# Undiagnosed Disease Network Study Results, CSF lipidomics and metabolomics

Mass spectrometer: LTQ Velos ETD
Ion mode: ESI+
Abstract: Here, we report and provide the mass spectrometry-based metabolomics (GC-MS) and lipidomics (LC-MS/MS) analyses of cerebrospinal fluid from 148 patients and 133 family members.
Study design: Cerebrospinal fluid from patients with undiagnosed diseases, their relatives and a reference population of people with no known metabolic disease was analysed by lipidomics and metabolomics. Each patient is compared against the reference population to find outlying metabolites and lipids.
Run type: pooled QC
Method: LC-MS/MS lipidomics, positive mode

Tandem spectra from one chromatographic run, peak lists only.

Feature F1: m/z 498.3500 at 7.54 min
# ++++ >50%
480.321
# ++ 5-20%
104.081, 184.075, 185.064, 186.053, 479.363, 489.938, 498.352
# + <5%
478.361, 481.371

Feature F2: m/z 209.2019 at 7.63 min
# ++++ >50%
209.198
# +++ 20-50%
191.101
# ++ 5-20%
100.140, 149.058, 151.071, 152.150, 153.098, 167.146, 182.204, 192.238
# + <5%
113.117, 135.116, 173.184, 181.236

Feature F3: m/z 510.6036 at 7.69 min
# ++++ >50%
192.097, 210.130
# +++ 20-50%
163.118, 164.124, 191.091, 193.103
# ++ 5-20%
133.085, 162.111, 255.233
# + <5%
134.091, 150.086, 192.118, 209.124, 211.134

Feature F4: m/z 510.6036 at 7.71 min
# ++++ >50%
210.105, 492.598
# +++ 20-50%
192.103
# ++ 5-20%
163.116, 191.100, 193.079, 209.180, 211.109, 490.657, 493.381
# + <5%
150.094, 162.170, 164.133, 462.674

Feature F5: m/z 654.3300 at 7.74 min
# ++++ >50%
581.245, 598.272, 637.308, 654.335
# +++ 20-50%
369.184
# ++ 5-20%
525.176, 542.206
# + <5%
184.074, 202.169, 283.108, 311.296, 313.119, 393.083, 491.324

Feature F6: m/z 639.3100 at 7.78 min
# ++++ >50%
583.251
# +++ 20-50%
527.188, 582.249
# ++ 5-20%
393.088, 394.092, 395.094, 526.186, 639.315
# + <5%
337.026, 338.029, 339.030, 470.125, 471.125, 525.182

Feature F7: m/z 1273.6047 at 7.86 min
# ++++ >50%
637.351
# +++ 20-50%
581.281
# ++ 5-20%
525.222

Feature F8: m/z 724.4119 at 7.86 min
# ++++ >50%
637.523, 638.413, 706.692, 715.716
# +++ 20-50%
451.486, 466.704, 493.452, 502.865, 539.663, 680.426, 705.648, 707.605
# ++ 5-20%
361.777, 550.431

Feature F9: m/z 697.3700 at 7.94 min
# ++++ >50%
637.361, 659.322
# ++ 5-20%
625.997, 638.413, 660.373, 679.443, 688.292, 688.935
# + <5%
636.746, 680.529

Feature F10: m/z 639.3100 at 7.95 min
# ++++ >50%
583.251
# +++ 20-50%
527.188, 582.249
# ++ 5-20%
394.091, 395.093, 526.186, 639.315
# + <5%
337.026, 338.029, 339.030, 393.089, 471.124, 525.183

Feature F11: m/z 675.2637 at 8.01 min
# ++++ >50%
675.266
# +++ 20-50%
133.087, 184.074
# ++ 5-20%
148.031, 174.846, 177.112, 291.234, 309.346, 337.881, 469.098, 514.556, 515.548, 629.634, 670.055

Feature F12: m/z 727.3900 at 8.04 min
# ++++ >50%
669.335
# +++ 20-50%
613.271, 727.388
# ++ 5-20%
369.184
# + <5%
557.207

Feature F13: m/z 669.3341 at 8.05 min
# ++++ >50%
369.185, 557.209, 613.273
# +++ 20-50%
181.027, 313.122, 669.336
# ++ 5-20%
245.095, 283.111
# + <5%
189.032, 227.048, 370.188, 383.200, 501.148, 614.279

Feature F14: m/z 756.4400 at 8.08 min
# ++++ >50%
669.335
# +++ 20-50%
613.273, 756.440
# ++ 5-20%
369.184, 557.204
# + <5%
319.750, 326.323, 346.112, 452.222, 469.779, 475.867

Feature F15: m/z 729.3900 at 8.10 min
# ++++ >50%
670.338, 671.341
# +++ 20-50%
614.276, 669.336
# ++ 5-20%
369.186, 370.186, 558.210, 613.270, 615.276, 729.394
# + <5%
313.126, 403.843, 557.202, 649.163

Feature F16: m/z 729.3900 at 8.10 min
# ++++ >50%
670.381
# ++ 5-20%
669.428, 671.366

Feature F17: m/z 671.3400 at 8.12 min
# ++++ >50%
369.185, 370.188, 558.213, 614.276, 615.278
# +++ 20-50%
181.027, 313.122, 314.125, 371.191, 559.216, 671.342
# ++ 5-20%
283.111, 557.209, 613.272

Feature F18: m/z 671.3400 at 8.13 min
# ++++ >50%
614.395
# +++ 20-50%
613.749, 615.211
# ++ 5-20%
370.240
# + <5%
369.247, 558.297

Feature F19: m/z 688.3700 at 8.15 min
# ++++ >50%
671.294
# + <5%
629.380, 645.551

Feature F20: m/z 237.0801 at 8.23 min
# ++++ >50%
219.183
# ++ 5-20%
104.083, 109.129, 163.179, 179.150, 218.253
# + <5%
95.133, 145.132, 195.213, 209.256, 220.188

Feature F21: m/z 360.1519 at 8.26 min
# ++++ >50%
311.139, 343.177
# +++ 20-50%
133.046, 150.068, 342.134
# ++ 5-20%
287.139, 300.221, 325.186, 328.380, 344.122
# + <5%
177.141, 255.306, 299.350, 302.278

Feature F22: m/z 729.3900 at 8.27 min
# ++++ >50%
670.433
# +++ 20-50%
671.405
# ++ 5-20%
669.410
# + <5%
711.498

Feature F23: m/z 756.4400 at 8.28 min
# ++++ >50%
669.417
# +++ 20-50%
713.545, 739.505, 747.769
# ++ 5-20%
670.435, 693.497, 696.472, 697.575, 698.686, 738.100, 738.802, 747.079
# + <5%
712.410, 724.827

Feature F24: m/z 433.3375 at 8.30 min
# ++++ >50%
163.118, 205.106, 206.112, 223.139
# +++ 20-50%
373.317
# ++ 5-20%
133.109, 162.111, 191.113, 204.100, 372.311
# + <5%
134.091, 164.102, 190.106, 192.097

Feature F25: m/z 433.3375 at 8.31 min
# ++++ >50%
223.162, 401.356
# +++ 20-50%
400.386
# ++ 5-20%
205.143, 206.145, 372.349, 373.357, 414.415, 415.418
# + <5%
163.165

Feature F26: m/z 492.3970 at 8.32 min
# ++++ >50%
492.400
# +++ 20-50%
475.332
# ++ 5-20%
432.216, 433.344, 434.393, 447.398, 456.711, 473.466, 474.376, 483.320, 484.108
# + <5%
251.219, 325.389, 429.384

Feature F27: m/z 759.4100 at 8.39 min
# ++++ >50%
401.211
# +++ 20-50%
701.360
# ++ 5-20%
184.074, 241.064, 245.095, 371.200, 402.214, 702.364
# + <5%
301.157, 645.299, 759.417

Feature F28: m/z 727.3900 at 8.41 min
# ++++ >50%
427.189, 669.334
# +++ 20-50%
613.271, 671.277
# ++ 5-20%
133.087, 162.037, 184.074, 197.995, 299.839, 369.184, 371.126, 474.430, 667.383, 668.362

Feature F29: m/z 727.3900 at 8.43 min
# ++++ >50%
669.322
# +++ 20-50%
718.165
# ++ 5-20%
427.235, 642.099, 667.288, 671.327, 701.657, 709.502
# + <5%
655.160, 670.313, 683.377, 691.091, 708.603, 710.658

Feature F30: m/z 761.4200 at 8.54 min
# ++++ >50%
401.214, 402.214, 543.315, 702.359
# +++ 20-50%
92.109, 102.010, 106.070, 184.073, 237.938, 288.062, 491.219, 530.195, 599.150, 701.420

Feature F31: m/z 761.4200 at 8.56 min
# ++++ >50%
702.477, 703.453
# ++ 5-20%
701.562
# + <5%
743.639

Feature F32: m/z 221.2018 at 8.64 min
# ++++ >50%
203.199
# +++ 20-50%
161.161, 175.188
# ++ 5-20%
109.087, 113.119, 123.124, 125.129, 155.120, 163.190, 165.182, 177.208, 179.114, 193.175, 203.993

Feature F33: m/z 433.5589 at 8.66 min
# ++++ >50%
133.084
# + <5%
90.055, 114.067

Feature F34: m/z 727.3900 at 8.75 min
# ++++ >50%
669.381
# +++ 20-50%
667.564, 683.371, 709.599
# ++ 5-20%
267.236, 512.731, 580.149, 629.309, 666.902, 691.575, 695.464, 702.104, 710.563, 718.652

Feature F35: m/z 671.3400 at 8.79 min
# ++++ >50%
369.185, 370.188, 558.213, 614.276, 615.278
# +++ 20-50%
181.027, 313.122, 314.125, 371.190, 559.215, 671.341
# ++ 5-20%
283.111, 557.209, 613.272

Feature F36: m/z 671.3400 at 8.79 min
# ++++ >50%
614.433
# +++ 20-50%
615.293
# ++ 5-20%
370.253, 613.658
# + <5%
369.253, 558.318, 559.305

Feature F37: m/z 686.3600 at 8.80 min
# ++++ >50%
117.847, 120.117, 133.087, 170.000, 184.077, 283.771, 360.903, 379.255, 496.292, 551.777, 595.248

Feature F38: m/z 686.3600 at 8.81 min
# ++++ >50%
668.322, 669.512
# +++ 20-50%
626.241
# ++ 5-20%
429.331, 430.427, 431.170, 495.993, 609.555, 622.732, 627.088, 628.645, 630.371, 641.379, 651.512

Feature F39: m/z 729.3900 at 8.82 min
# ++++ >50%
101.039, 184.075, 260.292, 346.343, 356.267, 356.292, 384.296, 386.125, 403.326

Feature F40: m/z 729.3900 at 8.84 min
# ++++ >50%
670.484, 671.386
# +++ 20-50%
669.382, 711.375
# ++ 5-20%
644.366, 712.650
# + <5%
267.164, 469.262, 613.302, 614.376, 641.398, 653.592, 692.634, 693.501

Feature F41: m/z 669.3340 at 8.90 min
# ++++ >50%
369.184, 557.209, 613.272
# +++ 20-50%
313.121, 669.335
# ++ 5-20%
181.027, 245.095, 283.111
# + <5%
189.032, 195.043, 227.048, 339.174, 383.200, 501.146

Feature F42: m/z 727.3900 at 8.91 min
# ++++ >50%
669.518
# +++ 20-50%
667.565, 709.514
# ++ 5-20%
403.427, 531.347, 591.969, 597.528, 634.372, 642.014, 653.432, 668.584, 691.418, 710.632, 718.219

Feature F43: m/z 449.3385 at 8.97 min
# ++++ >50%
431.290
# +++ 20-50%
391.374
# ++ 5-20%
221.167, 239.214, 263.301, 291.318, 335.345, 346.397, 389.376, 403.385, 405.192, 413.288, 414.225, 432.379

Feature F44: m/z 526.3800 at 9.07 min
# ++++ >50%
508.381
# ++ 5-20%
184.029, 185.060, 507.448, 509.376
# + <5%
186.027, 506.408

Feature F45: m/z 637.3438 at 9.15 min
# ++++ >50%
353.189, 581.286, 637.346
# +++ 20-50%
525.225
# ++ 5-20%
165.032, 241.064, 297.126
# + <5%
229.100, 239.085, 393.089, 525.158

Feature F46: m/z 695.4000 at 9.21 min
# ++++ >50%
637.344, 695.398
# ++ 5-20%
581.280
# + <5%
184.074, 353.190, 575.431

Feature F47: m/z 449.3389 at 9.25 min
# ++++ >50%
431.261, 433.081
# +++ 20-50%
389.192, 391.283, 413.311, 432.253
# ++ 5-20%
291.096, 319.231, 361.338, 377.289, 393.232, 403.278, 440.792
# + <5%
289.047

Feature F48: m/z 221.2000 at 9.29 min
# ++++ >50%
203.110
# +++ 20-50%
161.152, 175.098, 179.207
# ++ 5-20%
109.142, 111.105, 125.091, 137.167, 163.175, 165.102, 177.209, 193.147, 198.072, 204.151

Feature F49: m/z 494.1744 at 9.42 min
# ++++ >50%
477.384
# +++ 20-50%
475.406, 476.404
# ++ 5-20%
283.331, 433.371, 434.366
# + <5%
406.289, 409.211, 435.322, 436.257, 458.356, 459.355, 466.292, 485.249

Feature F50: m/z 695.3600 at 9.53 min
# ++++ >50%
184.074
# ++ 5-20%
185.079, 414.280, 457.192
# + <5%
140.158, 169.161, 202.019, 369.286, 413.273, 494.853, 495.533, 556.169, 595.064, 637.961

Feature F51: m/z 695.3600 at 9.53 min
# ++++ >50%
184.196, 414.362, 635.402, 677.595
# +++ 20-50%
413.335, 621.395, 637.471, 657.077, 676.964
# ++ 5-20%
365.106, 565.249, 619.551, 663.591, 678.554

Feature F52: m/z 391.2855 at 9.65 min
# ++++ >50%
149.003, 150.022, 280.185
# +++ 20-50%
113.093, 114.129, 279.119
# ++ 5-20%
71.097, 167.041, 168.034, 261.230, 262.122, 374.263, 375.165
# + <5%
357.327

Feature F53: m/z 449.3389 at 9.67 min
# ++++ >50%
431.344
# +++ 20-50%
389.108, 432.356
# ++ 5-20%
123.127, 291.248, 319.284, 361.275, 391.181, 393.100, 403.278, 405.313, 413.314, 417.355, 440.712

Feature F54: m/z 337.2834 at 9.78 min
# ++++ >50%
262.275
# +++ 20-50%
319.223
# ++ 5-20%
249.145, 277.217, 279.248, 301.294
# + <5%
193.222, 291.313, 295.286, 320.223

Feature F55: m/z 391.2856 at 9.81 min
# ++++ >50%
149.036, 280.127
# +++ 20-50%
113.124, 149.997, 279.170, 391.284
# ++ 5-20%
71.079, 114.079, 167.000, 168.030, 261.142, 262.090, 374.325, 375.262

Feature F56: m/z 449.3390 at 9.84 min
# ++++ >50%
431.305
# ++ 5-20%
133.132, 239.191, 290.226, 291.259, 361.244, 389.122, 391.307, 393.118, 407.389, 413.326, 417.275, 432.353, 432.972

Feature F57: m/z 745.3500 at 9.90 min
# ++++ >50%
687.377
# ++ 5-20%
685.453, 686.756, 727.690, 728.628
# + <5%
615.386, 726.856

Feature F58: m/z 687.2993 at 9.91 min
# ++++ >50%
387.151, 575.176, 631.238
# +++ 20-50%
198.993, 331.088
# ++ 5-20%
519.113, 687.301
# + <5%
147.118, 239.048, 245.095, 275.025, 576.178, 632.246

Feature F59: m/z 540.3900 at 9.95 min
# ++++ >50%
184.074
# +++ 20-50%
104.107, 185.078, 186.078, 540.396
# ++ 5-20%
105.111, 522.386

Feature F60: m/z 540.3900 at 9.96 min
# ++++ >50%
521.477, 522.434
# +++ 20-50%
184.055
# ++ 5-20%
185.061
# + <5%
186.091, 520.500, 523.343
